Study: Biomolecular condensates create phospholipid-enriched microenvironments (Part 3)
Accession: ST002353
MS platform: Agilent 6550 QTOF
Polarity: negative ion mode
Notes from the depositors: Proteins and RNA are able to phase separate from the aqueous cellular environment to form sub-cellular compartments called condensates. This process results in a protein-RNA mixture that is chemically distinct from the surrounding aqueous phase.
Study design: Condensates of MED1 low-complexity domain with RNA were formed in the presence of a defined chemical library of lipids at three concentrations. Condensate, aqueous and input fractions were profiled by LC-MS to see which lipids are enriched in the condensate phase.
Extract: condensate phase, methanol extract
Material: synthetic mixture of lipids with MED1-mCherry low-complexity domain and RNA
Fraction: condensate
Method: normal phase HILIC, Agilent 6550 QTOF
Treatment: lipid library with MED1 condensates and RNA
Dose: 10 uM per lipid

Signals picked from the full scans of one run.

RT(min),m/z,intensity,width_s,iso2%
25.14,224.009,7.2e3,21,-
25.14,314.005,5.1e3,12,-
25.16,143.022,6.6e3,29,-
25.16,308.033,6.2e3,14,-
25.16,455.008,4.9e3,18,-
25.16,325.036,3.5e3,5,-
25.16,403.009,3.4e3,5,-
25.18,267.014,4.0e4,19,17
25.18,266.018,3.7e4,19,-
25.18,223.011,2.7e4,25,-
25.18,222.011,1.8e4,25,-
25.18,225.004,9.8e3,32,-
25.18,281.030,5.6e3,15,-
25.19,311.021,3.6e4,22,-
25.19,265.024,1.6e4,13,-
25.19,353.031,8.6e3,22,-
25.19,321.002,5.4e3,24,-
25.21,390.034,5.4e3,22,-
25.21,352.030,4.0e3,19,-
25.21,207.046,3.7e3,4,-
25.23,183.004,3.6e3,14,-
25.24,309.027,1.9e4,20,-
25.26,127.002,1.3e4,67,-
25.26,199.134,3.5e3,8,-
25.27,418.982,3.6e3,10,-
25.29,470.983,4.3e3,13,-
25.31,233.044,1.9e4,24,-
25.31,337.015,3.9e3,13,-
25.32,308.037,5.3e3,9,-
25.32,188.038,3.8e3,4,-
25.32,288.030,3.5e3,4,-
25.34,306.045,3.9e4,13,-
25.34,307.041,2.5e4,13,-
25.34,42.002,2.0e4,181,-
25.34,157.124,1.9e4,17,-
25.34,265.029,1.2e4,7,-
25.34,190.037,7.2e3,17,-
25.34,277.049,6.4e3,18,-
25.34,204.944,4.3e3,20,-
25.34,207.047,3.7e3,4,-
25.36,164.041,1.4e4,98,-
25.36,237.037,1.3e4,19,-
25.36,437.981,4.7e3,12,-
25.36,303.056,4.4e3,5,-
25.37,231.052,7.3e3,23,-
25.39,440.992,6.3e3,24,-
25.39,981.018,6.2e3,41,-
25.39,438.982,5.9e3,17,-
25.41,436.980,1.3e4,20,-
25.41,238.995,9.7e3,23,-
25.41,145.098,7.9e3,9,-
25.41,486.957,7.2e3,14,-
25.41,118.036,4.2e3,23,-
25.42,404.952,3.3e4,6,-
25.42,352.945,3.1e4,5,-
25.42,142.975,2.5e4,6,-
25.42,254.969,2.0e4,4,-
25.42,450.921,1.8e4,4,-
25.42,418.031,1.8e4,29,-
25.42,381.013,1.4e4,11,-
25.42,502.927,1.4e4,5,-
25.42,600.904,9.9e3,5,-
25.42,434.949,8.5e3,12,-
25.42,406.951,7.7e3,4,-
25.42,229.007,6.5e3,11,-
25.42,478.989,6.3e3,4,-
25.42,171.006,5.3e3,6,-
25.42,584.930,4.3e3,8,-
25.44,44.997,3.1e4,146,-
25.44,772.951,4.5e3,4,-
25.46,103.024,1.9e4,135,-
25.46,388.980,1.3e4,26,-
25.46,697.041,9.8e3,12,-
25.46,673.099,7.4e3,12,-
25.46,101.004,6.0e3,26,-
25.46,345.051,5.9e3,12,-
25.46,241.005,5.4e3,11,-
25.46,711.055,5.4e3,8,-
25.46,131.072,4.9e3,17,-
25.47,162.043,1.2e4,68,-
25.47,179.015,9.3e3,11,-
25.47,719.023,6.7e3,14,-
25.47,417.071,6.5e3,15,-
25.47,115.003,6.2e3,38,-
25.47,177.055,5.0e3,6,-
25.49,351.021,2.9e4,51,-
25.49,659.083,1.8e4,22,-
25.49,280.044,1.2e4,58,-
25.49,275.056,1.1e4,75,-
25.49,681.065,1.1e4,18,-
25.49,281.042,9.1e3,10,-
25.49,352.032,5.8e3,8,-
25.49,132.030,5.8e3,14,-
25.49,102.977,5.1e3,9,-
25.51,635.144,1.2e4,42,-
25.51,365.026,9.1e3,32,-
25.51,173.082,6.4e3,27,-
25.51,703.047,5.5e3,4,-
25.51,185.006,4.9e3,6,-
25.52,192.992,1.2e4,40,-
25.52,269.004,8.0e3,17,-
25.52,131.945,5.9e3,10,-
25.52,995.138,5.4e3,6,-
25.52,1019.957,4.7e3,15,-
25.54,657.125,9.4e3,32,-
25.54,128.998,6.0e3,21,-
25.54,394.978,4.8e3,19,-
25.56,341.009,1.8e4,202,-
25.56,289.029,1.3e4,80,-
25.56,209.027,7.1e3,17,-
25.56,185.118,6.7e3,42,-
25.57,333.036,8.9e3,30,-
25.57,204.992,7.3e3,33,-
25.59,120.035,1.4e4,138,-
25.59,295.011,1.2e4,97,-
25.59,287.031,1.1e4,51,-
25.59,215.041,1.0e4,5,-
25.59,323.003,8.7e3,45,-
25.59,203.034,6.4e3,24,-
25.59,187.097,5.9e3,22,-
25.59,199.134,5.5e3,16,-
25.59,170.991,5.4e3,15,-
25.61,367.006,1.1e4,40,-
25.61,277.999,8.2e3,24,-
25.61,951.173,8.0e3,26,-
25.61,196.986,7.0e3,45,-
25.61,458.991,6.5e3,42,-
25.62,237.039,2.5e4,33,-
25.62,973.154,1.1e4,52,-
25.62,205.013,8.2e3,24,-
25.62,440.999,6.5e3,21,-
25.64,355.025,1.1e4,16,-
25.64,337.012,6.4e3,11,-
25.66,188.024,1.0e4,20,-
25.66,665.092,1.0e4,35,-
25.66,348.057,9.6e3,24,-
25.66,207.005,8.1e3,12,-
25.66,172.987,6.9e3,34,-
25.66,357.026,6.2e3,6,-
25.67,309.035,1.7e4,183,-
25.67,143.072,9.4e3,69,-
25.69,643.110,3.1e4,86,-
25.69,153.002,1.1e4,23,-
25.69,430.093,7.0e3,21,-
25.70,294.984,1.7e4,215,-
25.70,129.020,1.7e4,177,-
25.70,147.030,1.1e4,77,-
25.70,323.006,7.7e3,15,-
25.72,332.040,1.4e4,97,-
25.72,201.021,7.5e3,38,-
25.72,131.945,7.4e3,6,-
25.72,182.990,6.1e3,8,-
25.74,290.034,9.7e3,12,-
25.74,281.039,9.6e3,8,-
25.75,350.051,1.9e4,187,-
25.75,303.054,1.7e4,122,-
25.75,355.022,1.0e4,6,-
25.75,280.987,8.0e3,34,-
25.75,623.130,7.4e3,27,-
25.75,146.989,7.4e3,46,-
25.75,253.999,6.7e3,23,-
25.77,337.015,6.9e3,28,-
25.79,426.985,7.2e3,35,-
25.80,208.996,1.6e4,142,-
25.80,339.017,1.2e4,88,-
25.80,325.201,7.7e3,40,-
25.80,958.185,7.7e3,23,-
25.80,674.040,7.0e3,24,-
25.82,289.258,7.5e3,6,-
25.84,297.006,1.9e4,175,-
25.84,132.014,1.2e4,61,-
25.84,153.015,1.0e4,23,-
25.84,298.006,8.2e3,24,-
25.85,353.030,1.2e4,70,-
25.87,115.076,1.0e4,61,-
25.87,1271.255,6.6e3,8,-
25.89,163.040,1.7e4,156,-
25.89,355.026,1.4e4,14,-
25.89,146.012,1.3e4,69,-
25.89,34.968,9.2e3,32,-
25.90,161.936,8.9e3,45,-
25.92,269.003,9.3e3,30,-
25.92,322.006,7.8e3,29,-
25.92,320.059,7.1e3,31,-
25.92,210.990,7.1e3,32,-
25.95,957.182,2.0e4,117,-
25.97,222.019,9.5e3,48,-
25.97,207.003,9.0e3,24,-
25.99,288.034,1.4e4,100,-
26.00,185.155,1.5e4,145,-
26.02,227.201,1.3e4,114,-
26.04,129.092,1.6e4,140,-
26.04,641.152,1.1e4,66,-
26.04,161.020,8.7e3,50,-
26.04,253.999,7.8e3,5,-
26.04,196.027,7.8e3,36,-
26.07,354.031,1.4e4,129,-
26.07,115.040,1.1e4,76,-
26.07,153.009,1.0e4,20,-
26.07,92.996,8.3e3,54,-
26.09,407.089,8.3e3,16,-
26.10,308.999,1.6e4,151,-
26.10,622.132,1.4e4,95,-
26.10,139.998,1.0e4,66,-
26.10,348.058,8.9e3,5,-
26.10,171.068,8.9e3,50,-
26.10,333.034,8.2e3,29,-
26.12,192.992,1.5e4,31,-
26.12,649.118,9.1e3,32,-
26.14,157.089,9.6e3,42,-
26.14,365.019,8.0e3,12,-
26.15,225.002,8.4e3,11,-
26.20,936.204,1.1e4,74,-
26.25,153.015,9.4e3,7,-
26.25,323.003,8.3e3,6,-
26.25,373.007,8.0e3,8,-
26.27,203.946,1.1e4,62,-
26.27,393.010,9.2e3,52,-
26.27,197.022,8.9e3,56,-
26.28,387.083,9.9e3,62,-
26.28,185.082,9.9e3,53,-
26.30,237.039,2.5e4,32,-
26.30,290.034,1.1e4,15,-
26.30,408.994,9.1e3,87,-
26.30,92.996,8.9e3,8,-
26.32,157.089,9.1e3,6,-
26.33,349.056,2.0e4,157,-
26.35,406.095,9.7e3,55,-
26.35,161.936,9.0e3,7,-
26.42,376.987,1.2e4,105,-
26.45,153.011,9.8e3,8,-
26.47,157.088,1.1e4,6,-
26.48,213.186,1.1e4,88,-
26.48,129.056,1.1e4,89,-
26.48,115.076,9.6e3,7,-
26.52,406.095,1.0e4,8,-
26.53,241.217,1.1e4,73,-
26.57,115.040,9.4e3,6,-
26.60,176.999,1.7e4,80,-
26.60,309.170,1.4e4,145,-
26.63,158.940,1.2e4,115,-
26.65,355.024,1.2e4,59,-
26.65,188.026,1.1e4,63,-
26.68,203.946,1.0e4,9,-
26.70,237.038,2.5e4,78,-
26.70,159.066,1.3e4,98,-
26.70,387.083,1.1e4,5,-
26.80,129.056,1.1e4,7,-
26.90,351.037,1.2e4,6,-
26.95,87.007,1.3e4,113,-
26.95,628.139,1.2e4,79,-
27.00,376.987,1.0e4,6,-
27.01,231.050,1.4e4,118,-
27.05,431.090,1.2e4,88,-
27.05,139.998,1.1e4,14,-
27.11,406.025,1.2e4,100,-
27.13,230.988,1.3e4,121,-
27.18,192.992,1.5e4,70,-
27.19,159.067,1.2e4,8,-
27.21,171.102,1.6e4,200,-
27.28,288.033,1.1e4,7,-
27.29,406.025,1.1e4,8,-
27.31,72.993,1.2e4,9,-
27.33,358.997,1.4e4,135,-
27.39,419.109,1.3e4,130,-
27.44,87.007,1.2e4,7,-
27.48,88.988,1.4e4,105,-
27.52,289.269,1.5e4,12,-
27.52,259.002,1.4e4,134,-
27.52,252.005,1.3e4,11,-
27.54,199.170,1.4e4,158,-
27.59,289.263,1.6e4,6,-
27.67,650.101,1.5e4,142,-
27.67,227.201,1.3e4,10,-
27.69,309.170,1.3e4,7,-
27.72,147.008,1.8e4,192,-
27.76,279.028,1.6e4,12,-
27.77,237.055,1.3e4,10,-
27.81,192.992,1.5e4,19,-
27.86,942.211,1.4e4,120,-
27.86,163.040,1.3e4,6,-
27.95,950.157,1.4e4,64,-
27.97,303.055,1.5e4,54,-
28.10,129.092,1.6e4,12,-
28.15,349.055,1.5e4,9,-
28.17,283.264,1.6e4,227,-
28.19,309.170,1.4e4,11,-
28.32,308.999,1.4e4,12,-
28.35,346.000,1.7e4,203,-
28.39,289.264,1.9e4,44,-
28.45,180.991,1.6e4,212,-
28.47,192.991,1.5e4,6,-
28.53,297.006,1.5e4,19,-
28.62,283.264,1.5e4,20,-
28.72,88.988,1.5e4,13,-
28.77,350.051,1.5e4,12,-
28.78,289.273,1.8e4,8,-
28.78,309.035,1.6e4,12,-
28.80,636.085,1.6e4,176,-
